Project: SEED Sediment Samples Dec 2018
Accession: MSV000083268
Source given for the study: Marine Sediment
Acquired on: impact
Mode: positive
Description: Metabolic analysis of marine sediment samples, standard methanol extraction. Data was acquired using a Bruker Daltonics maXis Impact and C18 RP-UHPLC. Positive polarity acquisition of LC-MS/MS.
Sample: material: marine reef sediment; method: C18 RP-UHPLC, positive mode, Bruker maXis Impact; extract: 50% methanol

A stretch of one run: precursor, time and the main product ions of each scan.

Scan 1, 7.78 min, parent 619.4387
619.4394 <100%> | 558.0185 <23%> | 540.0055 <76%> | 477.9892 <25%> | 475.9929 <14%> | 455.9892 <18%> | 415.9734 <6%> | 413.9781 <9%> | 393.9709 <20%> | 331.9530 <9%>

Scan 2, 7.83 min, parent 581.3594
581.3573 <100%> | 579.3458 <1%> | 307.2607 <3%> | 174.9516 <1%>

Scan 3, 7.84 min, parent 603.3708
603.3724 <100%> | 200.9494 <4%> | 128.9536 <4%>

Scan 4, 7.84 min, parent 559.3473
559.3445 <100%> | 419.7239 <1%> | 309.2791 <1%> | 307.2679 <1%> | 226.9514 <1%> | 216.9213 <1%> | 200.9537 <1%> | 158.9612 <2%> | 128.9525 <1%>

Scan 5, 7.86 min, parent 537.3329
537.3328 <100%> | 534.3930 <1%> | 307.2599 <1%> | 200.9525 <2%> | 158.9621 <1%>

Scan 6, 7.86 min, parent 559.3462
559.3438 <100%> | 226.9512 <3%> | 218.9155 <1%> | 158.9612 <2%> | 133.0848 <2%> | 95.0848 <2%>

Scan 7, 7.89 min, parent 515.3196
515.3178 <100%> | 308.2644 <1%> | 307.2656 <2%> | 256.2657 <2%> | 158.9622 <1%> | 128.9539 <3%> | 81.0713 <2%>

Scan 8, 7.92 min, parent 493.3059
493.8055 <50%> | 493.3042 <100%>

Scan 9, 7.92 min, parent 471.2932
471.2892 <100%> | 200.9551 <24%>

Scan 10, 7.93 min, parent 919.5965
919.5979 <100%> | 378.9178 <1%> | 356.1894 <1%> | 304.2647 <1%> | 200.9500 <1%> | 90.9759 <1%>

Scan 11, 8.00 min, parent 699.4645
699.4648 <100%> | 226.9499 <1%>

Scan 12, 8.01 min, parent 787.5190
787.5198 <100%> | 378.9156 <8%> | 310.9302 <8%> | 242.9389 <8%> | 226.9473 <8%> | 200.9572 <11%> | 174.9525 <6%> | 158.9641 <9%> | 128.9504 <6%>

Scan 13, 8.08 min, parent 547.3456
547.3473 <100%> | 545.4048 <7%> | 544.3309 <5%> | 226.9538 <7%> | 216.9269 <8%> | 190.9226 <6%> | 158.9643 <7%> | 128.9519 <9%>

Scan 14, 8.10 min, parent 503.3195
503.3187 <100%> | 501.3819 <2%> | 307.2661 <3%> | 283.2658 <7%> | 128.9515 <3%>

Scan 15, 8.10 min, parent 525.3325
525.3346 <100%> | 523.3626 <54%>

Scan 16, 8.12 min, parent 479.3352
479.3329 <100%> | 477.3226 <21%> | 283.2603 <28%> | 216.9202 <27%> | 158.9644 <20%> | 89.0584 <23%>

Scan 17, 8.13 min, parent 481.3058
481.3069 <100%> | 479.3353 <10%> | 226.9511 <6%> | 216.9229 <7%>

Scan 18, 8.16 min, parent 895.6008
895.5996 <100%> | 893.5826 <2%> | 488.8850 <2%> | 420.8902 <2%> | 352.9075 <3%> | 226.9520 <6%> | 200.9506 <2%> | 158.9613 <2%>

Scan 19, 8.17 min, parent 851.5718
851.5700 <100%> | 378.9173 <1%> | 226.9518 <1%> | 200.9505 <1%>

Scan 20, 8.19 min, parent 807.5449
807.5440 <100%> | 226.9541 <1%> | 200.9507 <1%> | 158.9654 <1%>

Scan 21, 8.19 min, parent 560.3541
560.3531 <100%> | 489.3209 <3%> | 226.9485 <3%> | 218.9208 <2%> | 128.9539 <3%>

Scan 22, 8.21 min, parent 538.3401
538.3416 <100%> | 309.2741 <3%> | 200.9501 <10%> | 158.9646 <3%> | 128.9525 <4%> | 64.9778 <2%>

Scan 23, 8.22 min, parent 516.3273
516.3267 <100%> | 309.2818 <2%> | 128.9531 <4%>

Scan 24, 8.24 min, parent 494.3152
494.3147 <100%> | 309.2750 <3%> | 226.9553 <2%> | 158.9639 <3%> | 128.9574 <3%> | 90.9754 <4%>

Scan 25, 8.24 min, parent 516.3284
516.3272 <100%> | 309.2772 <5%>

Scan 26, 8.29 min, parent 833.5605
833.5605 <100%> | 226.9516 <1%>

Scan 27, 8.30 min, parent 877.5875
877.5862 <100%> | 411.1869 <1%> | 336.9297 <2%> | 301.2075 <1%> | 264.9337 <1%> | 200.9548 <1%>

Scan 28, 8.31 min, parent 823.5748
823.5765 <100%> | 309.2812 <7%> | 226.9539 <10%> | 216.9222 <6%> | 200.9547 <6%> | 90.9771 <5%> | 89.0598 <6%>

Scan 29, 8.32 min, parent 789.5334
789.5336 <100%> | 310.9262 <1%>

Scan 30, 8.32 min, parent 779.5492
779.5499 <100%> | 368.8931 <1%> | 310.9315 <1%> | 309.2768 <2%> | 226.9535 <1%> | 200.9531 <1%> | 174.9520 <1%> | 133.0865 <1%> | 90.9760 <1%>

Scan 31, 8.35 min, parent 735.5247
735.5233 <100%> | 401.2972 <1%> | 309.2769 <1%> | 226.9518 <1%> | 216.9201 <1%> | 200.9513 <1%> | 158.9641 <1%>

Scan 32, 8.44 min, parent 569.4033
569.4040 <100%> | 226.9515 <16%> | 158.9631 <10%> | 90.9765 <4%>

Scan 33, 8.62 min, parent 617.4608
617.4593 <100%> | 558.0173 <7%> | 540.0079 <26%> | 477.9853 <9%> | 475.9928 <5%> | 457.9799 <2%> | 393.9685 <3%> | 331.9513 <3%> | 226.9558 <3%> | 216.9266 <2%>

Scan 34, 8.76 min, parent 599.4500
599.4476 <100%> | 596.5999 <8%> | 268.9468 <4%> | 226.9527 <4%> | 200.9517 <22%> | 190.9268 <7%> | 158.9625 <4%>

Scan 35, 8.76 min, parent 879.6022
879.6020 <100%> | 472.8987 <5%> | 410.8547 <6%> | 404.9172 <5%> | 336.9259 <13%> | 226.9501 <13%> | 216.9251 <6%> | 200.9509 <14%> | 158.9650 <9%>

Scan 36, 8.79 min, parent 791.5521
791.5496 <100%> | 789.5282 <1%> | 226.9475 <4%> | 200.9522 <2%> | 158.9628 <3%> | 90.9771 <2%>

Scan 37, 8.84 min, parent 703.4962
703.4983 <100%> | 700.4722 <5%> | 362.9252 <3%> | 226.9510 <25%> | 200.9518 <4%> | 158.9645 <11%> | 90.9759 <4%>

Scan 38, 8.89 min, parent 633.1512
633.1500 <100%> | 631.4716 <1%> | 357.0660 <2%> | 329.2430 <3%> | 294.8646 <2%> | 268.9984 <1%> | 226.9499 <4%> | 225.0570 <2%> | 184.8856 <1%> | 158.9652 <3%>

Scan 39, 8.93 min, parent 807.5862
807.5808 <100%> | 342.8695 <3%> | 336.9229 <4%> | 264.9292 <5%> | 226.9517 <7%> | 200.9527 <12%> | 158.9651 <4%> | 90.9751 <4%>

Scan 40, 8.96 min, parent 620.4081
620.4056 <24%> | 558.0153 <31%> | 541.0164 <12%> | 540.0085 <100%> | 477.9892 <44%> | 475.9946 <27%> | 455.9837 <19%> | 415.9743 <16%> | 393.9680 <19%> | 269.9359 <10%>

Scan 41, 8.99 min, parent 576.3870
576.3867 <100%> | 216.9213 <6%> | 200.9517 <5%>

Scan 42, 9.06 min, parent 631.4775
631.4756 <100%> | 430.8451 <2%> | 226.9521 <7%> | 226.8758 <1%> | 184.8862 <2%> | 158.9663 <2%>

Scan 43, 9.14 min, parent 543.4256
543.4236 <100%> | 541.5372 <1%> | 540.5366 <2%> | 294.8694 <1%> | 256.2659 <2%> | 252.8732 <1%> | 226.8814 <1%> | 200.9515 <22%> | 158.9681 <2%> | 64.9769 <2%>

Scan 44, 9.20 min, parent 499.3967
499.3988 <100%> | 346.7830 <3%> | 252.8759 <4%> | 226.9525 <23%> | 184.8912 <11%> | 158.9634 <44%> | 90.9761 <22%>

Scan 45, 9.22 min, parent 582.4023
582.4009 <100%> | 320.8751 <6%> | 252.8761 <17%> | 244.8430 <6%> | 242.8460 <6%> | 200.9522 <8%> | 184.8900 <15%> | 158.9657 <7%>

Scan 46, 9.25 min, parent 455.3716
455.3714 <100%> | 252.8769 <5%> | 185.8889 <4%> | 184.8886 <15%> | 80.9492 <4%>

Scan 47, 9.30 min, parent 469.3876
469.3880 <100%> | 200.9519 <27%> | 184.8891 <5%> | 90.9757 <5%>

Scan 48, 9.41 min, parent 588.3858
588.3860 <100%> | 320.8634 <5%> | 252.8726 <6%> | 226.9513 <4%> | 216.9200 <4%> | 200.9527 <6%> | 190.9244 <3%> | 184.8880 <8%> | 158.9633 <6%> | 90.9790 <3%>

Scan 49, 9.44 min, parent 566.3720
566.3713 <100%> | 294.8620 <2%> | 227.9514 <2%> | 227.2043 <2%> | 226.9516 <23%> | 226.8728 <2%> | 184.8885 <3%> | 174.9510 <2%> | 158.9634 <20%> | 90.9766 <8%>

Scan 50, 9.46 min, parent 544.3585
544.3572 <100%> | 362.8530 <2%> | 312.2920 <2%> | 294.8613 <2%> | 226.8779 <3%> | 216.9214 <6%> | 200.9505 <11%> | 184.8857 <3%> | 158.9630 <4%> | 90.9770 <3%>

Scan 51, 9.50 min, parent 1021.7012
1021.7017 <100%> | 614.8130 <1%> | 548.8525 <1%> | 514.8912 <1%> | 430.9134 <1%> | 410.8625 <1%> | 226.9497 <8%> | 216.9255 <1%> | 200.9503 <2%> | 158.9641 <3%>

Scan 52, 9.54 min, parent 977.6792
977.6747 <100%> | 446.8997 <1%> | 430.9173 <1%> | 362.9236 <2%> | 336.9293 <1%> | 294.9370 <1%> | 226.9508 <6%> | 216.9221 <1%> | 200.9509 <1%> | 158.9645 <2%>

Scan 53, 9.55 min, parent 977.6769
977.6760 <100%> | 572.8491 <2%> | 504.8555 <2%> | 436.8783 <2%> | 430.9138 <2%> | 362.9263 <3%> | 336.9333 <2%> | 226.9513 <12%> | 200.9522 <2%> | 158.9626 <3%>

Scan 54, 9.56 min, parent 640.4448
640.4455 <100%> | 638.6074 <6%> | 637.1521 <4%> | 312.2933 <4%> | 311.2945 <7%> | 283.2640 <7%> | 216.9203 <5%> | 200.9519 <23%> | 184.8873 <5%> | 158.9632 <7%>

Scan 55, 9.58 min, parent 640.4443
640.4456 <100%> | 638.6216 <10%> | 336.9285 <6%> | 312.3046 <4%> | 311.2955 <12%> | 283.2624 <22%> | 226.9498 <10%> | 200.9525 <22%> | 174.9515 <7%> | 158.9639 <5%>

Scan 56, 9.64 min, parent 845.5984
845.5968 <100%> | 368.8898 <1%> | 336.9272 <1%> | 226.9501 <1%> | 200.9529 <1%>

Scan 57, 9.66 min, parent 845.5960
845.5974 <100%> | 436.8726 <1%> | 404.9144 <1%> | 378.9146 <1%> | 368.8860 <1%> | 336.9286 <1%> | 226.9524 <2%> | 200.9518 <3%> | 158.9649 <1%> | 90.9761 <1%>

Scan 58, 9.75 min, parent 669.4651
669.4657 <100%> | 336.9245 <4%> | 311.2951 <8%> | 258.9068 <4%> | 226.9506 <37%> | 216.9217 <7%> | 200.9521 <40%> | 190.9223 <5%> | 158.9628 <17%> | 90.9759 <12%>

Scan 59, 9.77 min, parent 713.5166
713.5172 <100%> | 711.4315 <1%> | 310.9257 <1%> | 242.9416 <1%> | 226.9510 <2%> | 216.9228 <1%> | 200.9510 <1%> | 174.9529 <1%> | 158.9642 <1%>

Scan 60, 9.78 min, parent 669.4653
669.4652 <100%> | 394.8823 <6%> | 328.8919 <7%> | 312.2954 <7%> | 226.9502 <64%> | 216.9245 <15%> | 200.9520 <58%> | 190.9220 <12%> | 158.9637 <21%> | 90.9761 <6%>
